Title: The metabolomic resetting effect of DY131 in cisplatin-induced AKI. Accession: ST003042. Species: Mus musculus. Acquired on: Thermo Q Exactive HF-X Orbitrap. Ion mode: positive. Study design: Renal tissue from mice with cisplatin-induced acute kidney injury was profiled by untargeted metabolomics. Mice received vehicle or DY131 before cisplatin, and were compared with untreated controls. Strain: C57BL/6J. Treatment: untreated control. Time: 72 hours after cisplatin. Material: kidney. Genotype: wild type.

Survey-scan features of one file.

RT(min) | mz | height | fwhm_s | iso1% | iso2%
4.90 | 140.1 | 1.1e6 | 6 | - | -
4.90 | 257.1 | 7.1e5 | 4 | - | -
4.90 | 127.1 | 6.6e5 | 5 | - | -
4.99 | 86.1 | 3.2e6 | 6 | - | -
4.99 | 116.1 | 1.9e6 | 5 | - | -
4.99 | 98.1 | 6.3e5 | 5 | - | -
5.03 | 206.1 | 3.9e5 | 10 | - | -
5.04 | 165.1 | 1.4e6 | 22 | - | -
5.06 | 218.1 | 6.1e6 | 4 | 9 | -
5.06 | 181.0 | 5.0e6 | 21 | - | -
5.07 | 136.1 | 4.5e6 | 14 | - | -
5.09 | 105.1 | 2.9e6 | 6 | - | -
5.10 | 137.0 | 2.0e6 | 4 | - | -
5.12 | 138.1 | 3.0e7 | 4 | 7 | -
5.12 | 222.1 | 1.5e6 | 22 | 11 | -
5.12 | 130.1 | 1.2e6 | 18 | - | -
5.12 | 206.1 | 4.0e5 | 11 | - | -
5.15 | 150.1 | 1.4e7 | 5 | 5 | 4
5.15 | 133.0 | 2.7e6 | 5 | 5 | -
5.16 | 260.1 | 1.2e6 | 4 | - | -
5.21 | 148.1 | 5.9e5 | 5 | - | -
5.23 | 203.1 | 7.5e5 | 3 | - | -
5.24 | 120.1 | 3.1e7 | 12 | 5 | -
5.24 | 162.1 | 5.5e6 | 5 | 6 | -
5.24 | 102.1 | 3.9e6 | 6 | 5 | -
5.24 | 116.1 | 3.9e5 | 10 | - | -
5.29 | 126.0 | 2.7e8 | 4 | 2 | 4
5.29 | 167.0 | 2.5e7 | 4 | 4 | 5
5.29 | 251.0 | 1.9e7 | 4 | 4 | 8
5.29 | 137.1 | 1.5e7 | 5 | 12 | -
5.29 | 143.0 | 4.7e6 | 4 | - | -
5.29 | 501.1 | 3.7e6 | 4 | 13 | 17
5.29 | 626.1 | 3.2e6 | 4 | 15 | 20
5.29 | 108.0 | 2.3e6 | 4 | - | -
5.29 | 376.0 | 1.7e6 | 4 | - | -
5.29 | 276.1 | 1.2e6 | 4 | 15 | -
5.29 | 876.1 | 1.1e6 | 4 | 46 | 25
5.29 | 751.1 | 1.1e6 | 4 | 29 | -
5.29 | 126.4 | 5.7e5 | 5 | - | -
5.29 | 518.1 | 4.8e5 | 4 | - | -
